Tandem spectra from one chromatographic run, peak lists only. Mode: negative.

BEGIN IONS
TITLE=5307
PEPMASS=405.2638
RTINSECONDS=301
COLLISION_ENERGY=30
405.262 999
361.275 7
END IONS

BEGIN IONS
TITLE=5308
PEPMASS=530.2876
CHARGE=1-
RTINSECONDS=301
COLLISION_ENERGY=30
530.284 999
59.034 381
116.929 170
485.291 109
96.960 90
441.187 49
485.182 45
58.922 38
306.124 36
124.007 32
113.024 31
305.123 29
461.519 28
80.965 26
62.946 23
328.158 22
END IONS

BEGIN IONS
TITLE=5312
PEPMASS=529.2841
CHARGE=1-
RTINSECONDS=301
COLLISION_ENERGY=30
529.281 999
58.922 260
96.960 77
305.124 73
59.034 23
297.119 21
116.928 20
124.006 13
98.956 12
428.030 12
500.259 10
155.916 9
END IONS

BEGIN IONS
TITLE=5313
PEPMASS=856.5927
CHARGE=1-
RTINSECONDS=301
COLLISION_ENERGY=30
448.306 999
449.312 93
447.309 26
END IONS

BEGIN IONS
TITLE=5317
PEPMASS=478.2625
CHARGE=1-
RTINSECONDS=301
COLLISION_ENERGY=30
478.260 999
53.141 43
96.960 8
END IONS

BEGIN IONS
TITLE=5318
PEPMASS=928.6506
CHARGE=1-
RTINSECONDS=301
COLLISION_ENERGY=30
520.363 999
521.367 78
END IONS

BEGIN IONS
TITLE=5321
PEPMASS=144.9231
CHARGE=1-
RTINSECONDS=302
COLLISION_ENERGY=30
100.933 999
101.934 24
END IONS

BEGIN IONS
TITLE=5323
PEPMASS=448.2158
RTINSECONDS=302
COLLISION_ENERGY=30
448.219 999
124.007 461
74.025 439
END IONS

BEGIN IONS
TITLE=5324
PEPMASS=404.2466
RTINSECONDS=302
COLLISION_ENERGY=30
404.247 999
324.261 5
END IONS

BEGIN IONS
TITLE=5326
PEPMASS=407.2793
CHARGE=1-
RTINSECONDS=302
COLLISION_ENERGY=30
407.278 999
407.420 7
407.137 7
407.392 6
END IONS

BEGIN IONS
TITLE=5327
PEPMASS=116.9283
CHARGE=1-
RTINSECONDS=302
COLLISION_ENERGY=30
116.928 999
99.926 15
73.029 5
END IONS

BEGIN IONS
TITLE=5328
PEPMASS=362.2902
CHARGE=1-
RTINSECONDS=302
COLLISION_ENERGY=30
202.929 999
362.294 704
87.900 572
144.050 428
END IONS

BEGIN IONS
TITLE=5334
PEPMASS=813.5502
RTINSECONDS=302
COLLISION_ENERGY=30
407.279 999
405.263 388
408.283 60
406.266 27
END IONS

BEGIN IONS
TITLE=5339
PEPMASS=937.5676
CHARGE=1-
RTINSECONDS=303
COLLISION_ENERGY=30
529.282 999
528.271 110
527.267 75
530.285 53
END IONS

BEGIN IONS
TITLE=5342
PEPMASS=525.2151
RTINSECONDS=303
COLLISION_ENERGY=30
152.995 999
116.928 378
437.266 280
438.270 185
78.959 134
96.960 99
153.999 52
171.006 41
END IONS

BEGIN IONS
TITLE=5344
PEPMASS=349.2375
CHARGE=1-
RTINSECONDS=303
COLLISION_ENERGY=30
349.237 999
96.960 15
303.232 8
END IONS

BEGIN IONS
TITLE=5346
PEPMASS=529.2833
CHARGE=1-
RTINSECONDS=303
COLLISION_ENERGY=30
529.281 999
96.960 7
END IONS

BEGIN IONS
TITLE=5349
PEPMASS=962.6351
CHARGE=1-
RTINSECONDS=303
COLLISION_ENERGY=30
554.347 999
555.350 71
END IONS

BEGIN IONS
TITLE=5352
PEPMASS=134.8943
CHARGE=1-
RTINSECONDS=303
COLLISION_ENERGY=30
134.894 999
134.867 35
134.922 9
END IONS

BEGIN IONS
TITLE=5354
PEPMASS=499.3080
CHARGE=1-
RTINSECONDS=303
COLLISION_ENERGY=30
499.303 999
221.085 26
387.217 16
79.957 13
437.308 13
419.317 11
80.965 11
419.243 9
417.228 6
96.960 5
END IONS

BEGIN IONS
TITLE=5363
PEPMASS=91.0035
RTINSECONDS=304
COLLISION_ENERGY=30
44.998 999
END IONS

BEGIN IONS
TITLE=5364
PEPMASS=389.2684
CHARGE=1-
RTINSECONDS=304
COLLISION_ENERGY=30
389.268 999
389.402 7
389.164 7
389.137 6
END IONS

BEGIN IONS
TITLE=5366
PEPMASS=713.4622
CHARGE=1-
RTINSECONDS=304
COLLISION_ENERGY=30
407.279 999
305.175 81
408.282 47
END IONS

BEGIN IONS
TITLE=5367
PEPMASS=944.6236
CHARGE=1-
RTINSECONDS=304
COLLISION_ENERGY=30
554.347 999
555.351 67
END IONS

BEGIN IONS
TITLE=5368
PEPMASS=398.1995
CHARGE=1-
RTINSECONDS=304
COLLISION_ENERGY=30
124.007 999
398.200 507
END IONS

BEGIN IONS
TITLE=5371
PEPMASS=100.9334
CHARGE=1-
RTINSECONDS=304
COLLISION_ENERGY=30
100.933 999
99.926 11
101.024 6
END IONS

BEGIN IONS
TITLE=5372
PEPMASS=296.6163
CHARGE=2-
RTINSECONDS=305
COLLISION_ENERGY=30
296.616 999
96.960 35
496.273 34
497.276 10
END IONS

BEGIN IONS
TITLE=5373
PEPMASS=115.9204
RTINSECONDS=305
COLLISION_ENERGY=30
115.920 999
99.926 50
END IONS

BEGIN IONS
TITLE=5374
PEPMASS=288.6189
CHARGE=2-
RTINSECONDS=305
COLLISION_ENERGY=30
288.619 999
96.960 25
480.278 24
481.279 7
END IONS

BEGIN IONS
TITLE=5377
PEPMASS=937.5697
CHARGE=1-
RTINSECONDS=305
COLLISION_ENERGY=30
529.282 999
528.271 68
530.285 53
527.267 52
END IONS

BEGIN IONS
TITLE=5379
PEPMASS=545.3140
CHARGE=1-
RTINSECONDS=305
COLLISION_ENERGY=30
545.314 999
143.046 15
272.089 11
254.078 11
128.035 8
499.173 7
80.965 7
210.088 7
179.046 5
END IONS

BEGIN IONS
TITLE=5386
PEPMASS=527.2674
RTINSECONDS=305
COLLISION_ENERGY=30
527.266 999
58.586 43
96.960 14
END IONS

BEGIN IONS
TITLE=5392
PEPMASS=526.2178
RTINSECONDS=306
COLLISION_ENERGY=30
152.996 999
116.928 792
438.270 335
117.929 235
153.999 178
78.959 165
96.960 161
490.202 144
439.272 134
155.000 77
437.265 49
479.336 47
80.965 36
171.006 34
END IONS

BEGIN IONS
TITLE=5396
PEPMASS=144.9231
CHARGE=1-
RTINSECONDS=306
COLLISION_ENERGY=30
100.933 999
101.934 20
END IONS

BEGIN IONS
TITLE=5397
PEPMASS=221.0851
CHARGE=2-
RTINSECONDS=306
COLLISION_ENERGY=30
221.085 999
96.960 360
345.209 233
346.212 48
71.050 11
227.293 9
79.957 8
227.318 8
345.264 7
END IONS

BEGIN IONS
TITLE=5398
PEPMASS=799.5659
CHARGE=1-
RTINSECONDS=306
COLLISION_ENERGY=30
407.279 999
408.283 309
409.285 124
391.282 22
END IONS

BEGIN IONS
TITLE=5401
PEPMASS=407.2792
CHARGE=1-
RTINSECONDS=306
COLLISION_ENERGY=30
407.278 999
407.420 8
407.392 7
407.136 7
END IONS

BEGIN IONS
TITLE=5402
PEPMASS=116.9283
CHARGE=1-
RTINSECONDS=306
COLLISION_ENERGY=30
116.928 999
99.926 16
73.029 6
END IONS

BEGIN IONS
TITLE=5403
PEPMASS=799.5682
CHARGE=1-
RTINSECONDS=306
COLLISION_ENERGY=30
407.279 999
408.283 234
409.285 90
391.283 24
END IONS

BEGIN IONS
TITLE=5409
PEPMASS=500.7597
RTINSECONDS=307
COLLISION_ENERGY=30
297.118 999
388.220 349
79.957 262
420.248 214
80.965 149
387.217 92
465.321 89
418.230 82
405.222 78
296.110 70
305.124 69
419.241 56
356.194 50
455.280 49
96.960 41
403.206 40
420.318 36
421.247 35
81.953 34
386.205 33
168.077 32
389.223 32
116.928 25
355.190 23
419.313 22
417.228 21
182.059 21
END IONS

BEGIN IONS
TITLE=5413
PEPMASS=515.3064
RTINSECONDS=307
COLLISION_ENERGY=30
515.299 999
57.257 29
END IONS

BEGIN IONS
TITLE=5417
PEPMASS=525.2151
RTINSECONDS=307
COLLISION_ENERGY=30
152.995 999
116.928 433
437.266 287
438.269 197
78.959 133
153.999 55
96.960 47
171.006 40
END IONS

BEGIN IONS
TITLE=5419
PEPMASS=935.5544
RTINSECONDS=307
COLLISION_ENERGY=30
527.267 999
528.271 74
529.284 55
526.364 22
END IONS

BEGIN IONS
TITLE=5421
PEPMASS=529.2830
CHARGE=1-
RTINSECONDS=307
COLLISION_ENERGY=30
529.282 999
96.960 6
END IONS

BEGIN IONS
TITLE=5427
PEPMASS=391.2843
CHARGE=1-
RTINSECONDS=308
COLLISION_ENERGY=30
391.282 999
345.279 8
END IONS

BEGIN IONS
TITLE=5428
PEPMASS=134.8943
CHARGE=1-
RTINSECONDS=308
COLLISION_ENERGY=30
134.894 999
117.918 6
END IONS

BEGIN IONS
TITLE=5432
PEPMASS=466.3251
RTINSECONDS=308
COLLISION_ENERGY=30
96.960 999
END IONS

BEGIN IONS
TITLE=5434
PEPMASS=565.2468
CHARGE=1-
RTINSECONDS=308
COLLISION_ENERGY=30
100.933 999
503.246 212
565.243 56
180.890 29
485.234 24
101.934 23
116.928 20
END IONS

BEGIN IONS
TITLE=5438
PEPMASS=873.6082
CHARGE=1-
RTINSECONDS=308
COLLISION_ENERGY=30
465.318 999
466.322 60
END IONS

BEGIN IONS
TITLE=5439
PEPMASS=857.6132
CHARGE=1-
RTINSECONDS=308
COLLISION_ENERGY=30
465.319 999
466.323 81
END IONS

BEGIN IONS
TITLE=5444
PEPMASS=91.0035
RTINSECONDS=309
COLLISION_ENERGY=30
44.998 999
END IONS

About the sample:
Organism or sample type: Mus musculus
Acquired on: Thermo Orbitrap Exploris 120
Sample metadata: strain: C57BL/6J; extract: 80% methanol-water; dose: 0 mg/kg; time: 8 weeks; material: ileal contents; treatment: saline control (gavage)
Dataset: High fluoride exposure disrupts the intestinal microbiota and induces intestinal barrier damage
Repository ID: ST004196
